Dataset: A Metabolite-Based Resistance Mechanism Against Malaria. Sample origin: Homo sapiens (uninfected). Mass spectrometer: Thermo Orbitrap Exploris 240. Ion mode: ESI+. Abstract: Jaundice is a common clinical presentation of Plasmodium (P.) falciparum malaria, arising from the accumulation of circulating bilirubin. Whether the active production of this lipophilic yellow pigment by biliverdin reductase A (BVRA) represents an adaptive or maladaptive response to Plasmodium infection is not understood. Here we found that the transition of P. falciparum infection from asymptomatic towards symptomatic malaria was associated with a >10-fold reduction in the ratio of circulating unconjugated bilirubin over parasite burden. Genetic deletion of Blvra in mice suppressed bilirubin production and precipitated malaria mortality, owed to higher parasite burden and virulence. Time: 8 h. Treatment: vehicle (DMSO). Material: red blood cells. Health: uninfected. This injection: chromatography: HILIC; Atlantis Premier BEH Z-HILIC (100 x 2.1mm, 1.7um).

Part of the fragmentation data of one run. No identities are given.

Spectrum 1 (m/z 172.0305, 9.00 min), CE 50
40.9612 100
67.0540 15
109.1011 26
131.9512 17

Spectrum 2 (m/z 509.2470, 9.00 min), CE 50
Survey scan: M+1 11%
228.4286 60
247.1080 100
295.3728 48
356.7783 57

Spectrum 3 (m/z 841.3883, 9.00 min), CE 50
315.2725 100
352.2689 92
426.9673 85
483.9635 80
710.4056 92
732.5229 87
770.8229 90

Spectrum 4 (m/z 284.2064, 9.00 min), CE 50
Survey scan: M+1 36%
93.2039 76
114.0554 81
147.1316 85
187.3182 80
197.4477 76
206.3907 87
228.4263 100
243.5850 88

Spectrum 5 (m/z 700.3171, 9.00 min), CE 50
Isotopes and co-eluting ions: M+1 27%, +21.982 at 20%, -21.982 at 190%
134.0193 39
176.0412 100
226.0837 32
674.8038 33

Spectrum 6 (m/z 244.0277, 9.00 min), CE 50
50.9924 76
102.5183 79
111.0799 85
136.3432 87
147.0099 100
206.6878 94

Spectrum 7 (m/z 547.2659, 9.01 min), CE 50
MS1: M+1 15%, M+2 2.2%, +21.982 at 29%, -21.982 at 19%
59.0671 56
66.9196 60
136.0482 92
154.0580 100

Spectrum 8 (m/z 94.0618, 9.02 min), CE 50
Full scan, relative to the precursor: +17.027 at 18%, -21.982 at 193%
47.0532 100
61.1132 9
64.7654 9
73.2168 9
87.6404 9
94.0652 22

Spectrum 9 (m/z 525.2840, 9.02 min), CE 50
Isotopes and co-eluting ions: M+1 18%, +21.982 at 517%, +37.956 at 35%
67.0402 55
77.2716 47
100.2288 47
106.5475 46
132.0768 100
515.9351 51

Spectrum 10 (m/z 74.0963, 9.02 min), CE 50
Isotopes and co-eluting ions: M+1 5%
46.0650 12
74.0963 100

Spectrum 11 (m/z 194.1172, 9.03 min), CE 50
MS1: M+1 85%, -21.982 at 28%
58.0651 35
59.9287 8
107.0494 24
135.0437 100
194.1172 48

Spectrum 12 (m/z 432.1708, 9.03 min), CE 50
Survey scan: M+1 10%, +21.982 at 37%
73.8993 100
89.2673 85

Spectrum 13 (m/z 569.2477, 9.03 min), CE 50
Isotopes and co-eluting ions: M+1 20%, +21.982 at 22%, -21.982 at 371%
72.6619 32
103.8723 28
111.7443 30
174.3541 27
176.0410 100
213.6193 31
259.8784 30

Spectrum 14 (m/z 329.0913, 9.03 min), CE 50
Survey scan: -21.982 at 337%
68.9272 12
71.9116 13
86.9928 15
130.1749 14
134.0195 42
176.0406 100
242.7313 13

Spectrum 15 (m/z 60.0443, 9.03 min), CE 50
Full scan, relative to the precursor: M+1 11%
42.0338 2
43.0178 38
51.0001 1
60.0443 100

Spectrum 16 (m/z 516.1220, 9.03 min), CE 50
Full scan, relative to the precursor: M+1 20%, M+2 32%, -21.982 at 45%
65.5400 51
112.2806 51
136.0488 100
154.0585 73
166.9586 59
196.7539 49

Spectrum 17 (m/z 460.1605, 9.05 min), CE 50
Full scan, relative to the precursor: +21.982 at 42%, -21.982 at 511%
80.0536 41
81.5327 38
92.4371 39
134.0189 53
150.7678 37
176.0417 100
280.3941 35

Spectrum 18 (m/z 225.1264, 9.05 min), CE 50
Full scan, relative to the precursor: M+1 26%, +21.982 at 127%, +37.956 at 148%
58.0650 100
66.0092 42
75.9927 46
162.8801 38
168.0683 57

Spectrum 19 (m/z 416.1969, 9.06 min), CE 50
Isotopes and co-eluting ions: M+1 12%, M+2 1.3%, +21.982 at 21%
56.9151 13
76.0205 15
89.1044 13
136.0477 68
154.0587 100
154.1341 13
391.2423 17

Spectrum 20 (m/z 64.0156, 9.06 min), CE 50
57.9018 100

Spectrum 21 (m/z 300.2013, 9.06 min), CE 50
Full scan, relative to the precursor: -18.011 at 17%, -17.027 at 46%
89.0600 100
117.9137 74
171.1763 76
274.9228 83

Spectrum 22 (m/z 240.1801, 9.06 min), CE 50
62.3997 85
119.0827 81
123.4747 100

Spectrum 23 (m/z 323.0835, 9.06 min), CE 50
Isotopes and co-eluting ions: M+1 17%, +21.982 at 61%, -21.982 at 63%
101.9192 75
164.8724 71
192.0144 100
263.1577 67

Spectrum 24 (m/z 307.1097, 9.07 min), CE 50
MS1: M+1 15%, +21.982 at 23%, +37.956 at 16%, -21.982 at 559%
52.4710 12
54.5220 11
68.5008 12
74.4233 10
75.5806 11
80.5220 11
134.0188 43
176.0404 100
203.5500 12
235.2355 11

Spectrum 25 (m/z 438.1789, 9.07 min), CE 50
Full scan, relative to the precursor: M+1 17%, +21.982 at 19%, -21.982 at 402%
86.0870 18
128.0090 16
134.0189 34
139.8318 16
149.9821 15
176.0403 100

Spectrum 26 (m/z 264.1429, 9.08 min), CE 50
63.9074 65
91.0587 62
132.0768 100
133.0807 97
225.9087 55
243.2808 59

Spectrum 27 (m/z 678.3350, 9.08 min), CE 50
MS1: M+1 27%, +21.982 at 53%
78.8870 82
269.3324 100
311.3955 89
582.2529 89

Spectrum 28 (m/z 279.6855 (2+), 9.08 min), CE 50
71.1796 23
73.9961 24
109.0682 29
135.0757 27
183.1482 30
220.8361 24
268.2250 25
279.6859 100
306.2235 25
364.2498 27
368.3936 27

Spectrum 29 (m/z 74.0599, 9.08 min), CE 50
46.0651 100

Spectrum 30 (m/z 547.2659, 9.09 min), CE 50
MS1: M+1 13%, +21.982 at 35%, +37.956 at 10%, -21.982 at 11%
60.8423 85
76.7114 89
93.5907 94
158.9000 88
177.3867 88
207.1753 100
532.1703 94
